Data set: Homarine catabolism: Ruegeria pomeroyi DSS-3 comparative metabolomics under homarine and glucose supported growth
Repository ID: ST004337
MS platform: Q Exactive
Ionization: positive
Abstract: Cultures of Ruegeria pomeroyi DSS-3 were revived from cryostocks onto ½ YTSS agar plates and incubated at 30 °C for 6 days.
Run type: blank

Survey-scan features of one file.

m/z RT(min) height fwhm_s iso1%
214.0896 0.10 3.6e7 4 11
60.0452 0.10 7.3e6 4 -
158.0271 0.10 3.6e6 3 6
231.1162 0.10 1.8e6 3 12
141.0005 0.10 1.1e6 3 -
212.0742 0.10 4.9e5 4 -
95.0497 0.10 4.2e5 3 -
219.0475 0.10 1.5e5 3 -
124.0872 0.12 2.2e6 3 -
126.0664 0.12 1.5e6 4 -
99.0558 0.12 1.1e6 4 -
98.0718 0.12 1.1e6 4 -
112.0509 0.12 7.7e5 4 -
73.0404 0.12 7.6e5 8 2
74.0608 0.12 6.2e5 4 -
73.0655 0.12 5.2e5 5 -
91.0548 0.12 4.9e5 4 -
107.0608 0.12 4.3e5 5 -
137.0823 0.12 4.1e5 3 -
93.0220 0.12 4.1e5 12 -
125.0712 0.12 3.3e5 4 -
113.0713 0.12 2.9e5 5 -
71.0611 0.12 2.9e5 4 -
140.0819 0.12 2.6e5 4 -
138.9689 0.12 2.4e5 4 -
136.9710 0.12 2.3e5 4 -
101.0602 0.12 2.3e5 5 -
149.0823 0.12 2.0e5 4 -
167.0929 0.12 1.6e5 4 -
125.0824 0.12 1.4e5 5 -
88.0763 0.14 6.1e5 21 -
100.1126 0.14 5.9e5 11 -
111.0921 0.14 5.2e5 5 -
139.1231 0.14 4.8e5 5 -
113.1077 0.14 3.3e5 5 -
100.0511 0.14 3.3e5 6 -
75.0560 0.14 2.6e5 11 -
89.0352 0.14 2.6e5 5 -
72.0815 0.14 2.3e5 11 -
97.0766 0.14 2.2e5 5 -
136.0620 0.14 2.1e5 5 -
110.0717 0.14 1.9e5 4 -
128.0820 0.14 1.7e5 5 -
111.0557 0.14 1.5e5 9 -
344.3162 0.14 1.4e5 5 -
74.0972 0.15 7.1e6 26 -
284.1970 0.15 4.9e5 28 15
339.2644 0.15 4.8e5 21 17
87.0559 0.15 4.3e5 12 -
118.0654 0.15 4.1e5 160 9
101.0714 0.15 3.8e5 12 3
114.0665 0.15 3.1e5 11 -
61.0405 0.15 3.1e5 9 -
90.0920 0.15 2.4e5 13 -
123.0556 0.15 1.6e5 8 -
339.3454 0.15 1.4e5 5 -
194.0848 0.17 2.9e5 30 11
91.0508 0.24 2.2e5 35 -
80.0502 0.25 2.0e5 22 7
94.0657 0.27 1.7e5 30 -
75.1005 0.43 1.6e5 21 -
102.1282 0.53 1.7e5 20 -
128.9537 0.55 1.5e5 65 -
141.1135 1.16 1.8e5 121 -
816.4228 1.22 1.4e6 9 41
92.0375 1.22 1.1e6 77 -
622.3067 1.22 1.0e6 11 33
417.2279 1.22 8.4e5 10 40
178.1591 1.22 2.3e5 472 -
640.3178 1.23 7.1e6 12 32
762.4129 1.23 4.0e5 12 -
300.1985 1.23 3.6e5 8 -
390.2227 1.23 2.1e5 11 50
617.4663 1.23 1.9e5 11 -
712.3378 1.23 1.8e5 12 49
557.4096 1.23 1.6e5 11 -
524.2706 1.26 2.0e6 15 27
98.0718 1.26 2.5e5 5 -
97.0765 1.26 1.8e5 5 -
528.3739 1.26 1.5e5 14 -
568.2965 1.28 1.3e8 14 28
609.3234 1.28 1.5e6 11 30
558.4215 1.28 8.7e5 13 31
498.3643 1.28 7.9e5 16 -
454.3375 1.28 6.9e5 14 -
573.2513 1.28 6.4e5 10 21
556.4067 1.28 5.3e5 12 -
616.4629 1.28 3.8e5 14 -
123.1000 1.28 3.4e5 108 -
614.4467 1.28 2.7e5 11 -
571.8177 1.28 1.6e5 12 -
564.8067 1.28 1.6e5 12 -
508.2390 1.28 1.5e5 12 -
551.2705 1.28 1.4e5 15 -
586.2706 1.30 3.1e6 14 27
464.2129 1.30 9.9e5 18 27
596.3273 1.30 9.4e5 10 29
556.2968 1.30 5.3e5 15 32
453.2530 1.30 4.5e5 20 -
480.2436 1.30 3.8e5 15 39
397.2990 1.30 3.7e5 22 -
470.3330 1.30 2.4e5 15 -
95.0245 1.30 2.1e5 162 -
612.3231 1.30 2.1e5 12 -
484.3481 1.30 2.0e5 14 30
538.2866 1.30 2.0e5 16 -
500.3798 1.31 1.6e6 17 27
496.2752 1.31 8.4e5 17 30
540.3023 1.31 1.9e5 15 -
436.2179 1.33 1.3e6 16 21
424.2903 1.33 2.8e5 13 -
499.3672 1.33 2.0e5 15 -
432.2379 1.33 1.9e5 22 -
394.2436 1.33 1.8e5 16 -
393.1949 1.34 2.3e6 19 -
452.2492 1.34 2.0e6 18 -
440.3219 1.34 1.3e6 20 26
380.2645 1.34 3.0e5 21 -
584.2924 1.34 2.8e5 17 -
420.2232 1.34 2.5e5 15 -
450.2341 1.34 2.3e5 14 -
410.2750 1.34 1.7e5 14 -
104.0711 1.36 1.2e6 74 -
586.3063 1.36 6.3e5 17 29
426.3054 1.36 3.6e5 14 29
412.2907 1.36 3.3e5 17 26
438.3067 1.36 2.3e5 14 -
455.3407 1.36 1.6e5 16 -
60.0645 1.37 3.0e5 166 -
426.1971 1.37 2.0e5 11 -
456.3170 1.37 1.7e5 14 -
392.1914 1.39 1.2e7 18 -
408.2228 1.39 4.7e6 19 19
442.3377 1.39 2.3e6 21 25
99.0445 1.39 1.5e6 6 -
243.1830 1.39 4.8e5 19 34
366.2484 1.39 3.9e5 16 -
410.1659 1.39 2.8e5 10 -
352.2329 1.39 2.3e5 15 -
514.2861 1.40 5.4e6 20 27
364.1965 1.40 3.7e6 17 16
396.2955 1.40 1.7e6 21 -
361.1968 1.40 6.9e5 15 22
433.2185 1.40 3.8e5 16 -
325.1256 1.40 1.7e5 15 -
338.2173 1.42 9.9e5 18 18
367.2691 1.42 4.6e5 19 -
394.1964 1.42 4.2e5 16 -
425.3109 1.42 1.6e5 13 -
303.1954 1.42 1.4e5 21 -
348.2017 1.43 9.4e5 14 18
322.1757 1.43 8.2e5 16 13
339.2566 1.43 6.3e5 18 13
383.2833 1.43 3.5e5 18 -
470.2599 1.43 2.9e5 19 -
352.1967 1.43 2.2e5 15 -
366.1763 1.43 1.7e5 11 -
366.2849 1.43 1.5e5 27 -
343.0999 1.45 4.0e5 8 17
382.1708 1.45 2.2e5 7 -
338.1445 1.46 1.3e6 7 14
308.2065 1.46 1.7e5 17 -
149.0234 1.48 3.9e5 26 -
332.2220 1.48 1.4e5 18 -
320.1703 1.49 4.0e7 17 16
338.2536 1.49 3.5e6 21 -
384.2956 1.49 2.6e6 19 19
324.2380 1.49 1.7e6 15 16
303.1437 1.49 8.8e5 17 14
398.2750 1.49 2.8e5 15 -
512.2708 1.49 1.5e5 23 -
324.2016 1.51 1.7e6 15 16
382.2800 1.51 1.7e6 20 -
316.2119 1.51 1.5e6 17 17
368.2635 1.51 3.0e5 21 -
322.2223 1.51 2.6e5 20 -
308.2430 1.51 2.3e5 21 -
530.2802 1.51 2.1e5 20 -
354.2487 1.51 2.1e5 21 -
410.2026 1.51 2.0e5 15 -
532.2608 1.51 1.5e5 9 -
265.1040 1.51 1.4e5 15 -
290.1598 1.52 4.0e5 14 -
164.1435 1.52 2.0e5 427 -
336.1651 1.54 2.0e5 15 -
289.2009 1.54 1.7e5 13 -
310.2218 1.54 1.6e5 16 -
307.2113 1.55 1.6e5 20 -
163.0754 1.57 2.3e5 15 -
338.1809 1.58 2.7e6 10 15
99.0445 1.58 2.0e6 18 -
309.2270 1.58 7.9e5 16 16
326.2537 1.58 4.7e5 15 20
228.1959 1.58 3.6e5 29 -
400.2903 1.58 2.1e5 16 -
305.1595 1.58 1.4e5 13 -
287.1488 1.60 7.9e5 13 18
327.1414 1.60 2.8e5 11 -
340.2330 1.60 2.2e5 20 -
294.1912 1.60 1.7e5 11 -
